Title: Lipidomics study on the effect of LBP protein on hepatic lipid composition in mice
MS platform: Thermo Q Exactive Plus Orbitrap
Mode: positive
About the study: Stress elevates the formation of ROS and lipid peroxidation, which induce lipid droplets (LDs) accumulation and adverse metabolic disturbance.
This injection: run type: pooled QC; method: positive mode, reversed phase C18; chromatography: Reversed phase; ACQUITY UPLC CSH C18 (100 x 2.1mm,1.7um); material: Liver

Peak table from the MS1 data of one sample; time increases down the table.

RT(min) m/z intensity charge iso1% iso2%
12.92 642.5831 2.1e7 1 43 10
12.95 269.2275 4.4e7 1 22 2
12.95 669.5463 2.3e7 1 46 11
12.95 664.5912 2.2e7 1 47 11
13.04 801.6882 2.1e8 1 51 15
13.04 823.6700 5.8e7 1 52 13
13.13 832.2442 2.3e8 1 82 70
13.15 269.2274 4.1e7 1 24 2
13.42 647.4624 1.8e8 1 47 11
13.49 619.5305 3.6e7 1 41 9
13.49 749.5514 2.7e7 1 56 15
13.51 744.5963 4.7e7 1 55 15
13.51 614.5751 2.6e7 1 39 9
13.51 727.5699 1.9e7 1 55 16
13.51 772.6280 1.8e7 1 55 16
13.57 815.7036 5.7e8 1 53 15
13.57 837.6851 1.1e8 1 55 15
13.57 640.5905 5.2e7 1 44 12
13.57 666.6065 3.7e7 1 43 18
13.59 645.5459 2.2e7 1 42 11
13.80 648.6323 1.8e8 1 47 11
13.80 670.6141 6.3e7 1 47 12
13.80 630.6215 6.3e7 1 46 11
13.80 1318.2381 1.4e7 1 90 40
13.86 622.6161 2.0e8 1 46 10
13.86 604.6054 8.6e7 1 42 10
13.88 644.5982 6.3e7 1 45 10
13.88 1266.2064 2.1e7 1 91 42
13.91 906.2628 2.2e8 1 87 78
13.93 812.7005 1.5e7 1 50 17
13.93 834.6827 1.4e7 1 48 14
14.10 269.2274 2.7e9 1 22 2
14.10 213.1647 3.0e7 1 15 -
14.10 201.1647 1.8e7 1 18 -
14.10 525.4687 1.6e7 1 34 5
14.24 814.6748 1.2e8 1 59 19
14.24 819.6294 2.9e7 1 60 18
14.40 636.6324 7.1e7 1 45 11
14.40 658.6143 4.0e7 1 46 11
14.40 618.6217 2.8e7 1 47 10
14.51 647.5618 2.5e7 1 43 10
14.54 642.6068 1.3e7 1 44 10
14.60 980.2828 2.0e8 1 96 89
14.65 269.2274 2.2e7 1 24 2
14.83 650.6481 1.4e8 1 46 12
14.83 632.6374 5.4e7 1 46 12
14.83 672.6298 5.0e7 1 47 11
14.97 812.6589 4.0e8 1 59 18
14.97 795.6325 1.3e8 1 60 18
14.97 817.6133 9.2e7 1 63 18
14.97 840.6898 6.8e7 1 64 20
15.08 972.7754 1.4e7 1 61 21
15.12 269.2273 2.8e8 1 22 2
15.17 1054.3020 2.2e8 1 103 100
15.21 972.7751 3.1e7 1 62 20
15.21 977.7308 1.6e7 1 65 21
15.37 972.7751 3.8e7 1 61 20
15.37 1440.9964 2.9e7 1 87 41
15.43 1467.0107 1.9e8 1 90 44
15.43 599.5061 1.6e8 1 43 10
15.43 966.7591 1.7e7 1 71 -
15.45 1449.9849 6.3e7 1 88 44
15.45 1471.9641 2.6e7 1 96 49
15.47 992.7747 6.7e7 1 70 28
15.49 840.7110 2.8e7 1 58 -
15.49 938.7840 2.2e7 1 68 29
15.51 942.7581 6.3e7 1 68 -
15.53 764.6795 2.6e7 1 53 17
15.53 1493.0260 2.6e7 1 94 48
15.55 790.6951 2.2e7 1 56 25
15.57 866.7266 4.4e7 1 62 -
15.59 1128.3204 2.0e8 1 110 -
15.59 916.7426 3.0e7 1 64 -
15.61 890.7266 2.0e7 1 61 -
15.69 968.7740 7.5e7 1 71 27
15.69 817.7142 1.8e7 - - -
15.72 890.7840 4.7e7 1 59 -
15.75 1443.0108 1.4e7 1 82 42
15.77 892.7424 1.8e8 1 66 -
15.77 942.7582 7.2e7 1 68 -
15.80 918.7576 3.9e8 1 67 -
15.80 1469.0261 9.5e7 1 83 41
15.80 599.5062 4.6e7 1 43 -
15.80 601.5219 3.8e7 1 43 11
15.80 1451.9997 2.9e7 1 95 45
15.86 944.7732 3.4e8 1 70 28
15.86 1495.0418 1.9e7 1 89 43
15.88 830.7265 1.4e7 1 54 17
15.90 1202.3394 1.6e8 1 117 -
15.92 968.7736 3.1e8 1 69 33
15.92 994.7901 4.9e7 1 75 47
15.92 816.7107 3.5e7 - - -
15.92 973.7296 1.4e7 1 76 29
15.95 868.7420 3.6e8 1 66 -
15.95 873.6979 1.8e7 1 62 20
15.97 842.7265 2.0e8 1 56 -
15.97 776.7526 1.3e7 1 56 -
15.99 766.6953 2.9e7 1 51 16
16.00 906.7580 3.5e7 1 64 -
16.00 899.7134 3.0e7 1 61 -
16.02 932.7737 1.9e7 1 60 29
16.04 792.7108 9.8e7 1 53 16
16.04 856.7419 1.7e7 1 62 -
16.04 926.7320 1.5e7 1 42 -
16.06 818.7264 4.0e8 1 56 19
16.06 892.7991 3.0e7 1 63 -
16.06 888.8069 1.5e7 1 60 20
16.06 902.8200 1.3e7 1 61 -
16.07 601.5220 2.2e7 1 43 10
16.07 849.6973 1.8e7 1 52 19
16.07 997.8092 1.3e7 1 63 -
16.09 894.7577 7.4e8 1 64 -
16.09 970.7896 1.9e8 1 69 30
16.09 1471.0415 2.6e7 1 92 52
16.09 978.8524 1.9e7 1 60 -
16.09 964.8375 1.7e7 1 64 -
16.11 844.7421 9.9e8 1 60 19
16.11 944.7735 4.3e8 1 67 -
16.11 914.8210 3.7e7 1 63 20
16.11 928.8360 3.0e7 1 78 29
16.14 954.8517 4.6e7 1 70 -
16.14 875.7130 3.8e7 - - -
16.14 217.6861 1.9e7 - - -
16.14 269.2274 1.6e7 1 26 -
16.16 870.7578 1.6e9 1 61 20
16.16 1276.3579 1.1e8 1 125 -
16.17 940.8366 4.1e7 1 65 -
16.19 882.7580 2.1e7 1 73 -
16.21 888.7681 1.5e7 1 62 21
16.23 920.7736 2.5e9 1 66 -
16.23 946.7890 5.8e8 1 70 -
16.23 990.8531 4.6e7 1 67 -
16.23 925.7288 4.5e7 1 57 -
16.23 970.7899 4.1e7 1 72 -
16.23 1004.8687 4.0e7 1 81 -
16.23 230.1901 3.1e7 - - -
16.23 230.4408 2.1e7 - - -
16.28 832.7422 6.0e7 1 57 18
16.28 876.7166 2.1e7 - - -
16.28 870.8352 1.4e7 - - -
16.30 951.7458 1.5e7 1 64 26
16.32 858.7579 1.8e8 1 59 18
16.34 884.7735 1.1e8 1 65 22
16.34 926.8025 2.2e7 1 18 -
16.35 1350.3768 7.4e7 1 131 -
16.35 998.8205 1.3e7 1 87 39
16.37 908.7730 6.3e7 1 62 -
16.37 992.8688 2.9e7 1 69 28
16.37 927.7442 2.5e7 1 58 29
16.39 896.7735 2.9e9 1 64 -
16.39 922.7886 1.4e9 1 67 25
16.39 972.8049 9.0e7 1 76 -
16.39 980.8678 6.0e7 1 62 22
16.39 966.8527 5.8e7 1 63 24
16.39 901.7286 3.8e7 1 64 20
16.39 224.1897 3.4e7 - - -
16.39 1006.8848 2.6e7 1 76 32
16.39 224.4404 2.2e7 - - -
16.39 224.1968 1.8e7 - - -
16.39 230.6935 1.6e7 2 20 -
16.41 934.7893 2.2e7 1 69 -
16.42 820.7420 9.3e8 1 57 17
16.42 794.7263 1.2e8 1 57 16
16.42 904.8351 2.7e7 1 54 -
16.42 890.8223 2.3e7 1 68 -
16.42 1649.4641 1.3e7 1 131 -
16.44 930.8519 6.8e7 1 61 24
16.44 916.8367 6.7e7 1 64 20
16.44 851.7133 2.3e7 1 56 -
16.46 846.7578 3.8e9 1 59 18
16.46 211.6862 4.5e7 2 15 -
16.46 1675.4791 3.8e7 1 115 69
16.46 575.5059 2.8e7 1 44 -
16.46 211.9369 2.7e7 - - -
16.46 211.6926 2.3e7 - - -
16.48 1701.4964 3.4e7 1 116 67
16.48 573.4898 1.7e7 1 44 -
16.48 601.5220 1.7e7 1 32 -
16.50 872.7735 5.5e9 1 61 19
16.50 218.1900 7.2e7 2 18 -
16.50 218.4407 4.2e7 - - -
16.50 877.7281 2.5e7 1 81 30
16.52 956.8677 8.5e7 1 65 26
16.52 942.8523 8.4e7 1 56 -
16.52 1727.5119 4.4e7 1 120 87
16.52 218.1968 3.3e7 2 18 -
16.52 218.4475 1.9e7 - - -
16.52 1753.5264 1.7e7 1 133 80
16.52 599.5067 1.4e7 1 44 -
16.55 910.7884 2.6e7 1 61 -
16.55 269.2274 1.7e7 - - -
16.57 922.7889 2.6e9 1 65 -
16.57 896.7738 3.5e8 1 71 -
16.57 948.8047 3.5e8 1 72 -
16.57 1424.3951 3.9e7 1 119 -
16.57 1006.8844 3.3e7 1 73 -
16.57 992.8683 3.2e7 1 64 -
16.57 230.6935 2.9e7 - - -
16.57 230.9443 2.0e7 - - -
16.57 927.7454 1.8e7 1 67 -
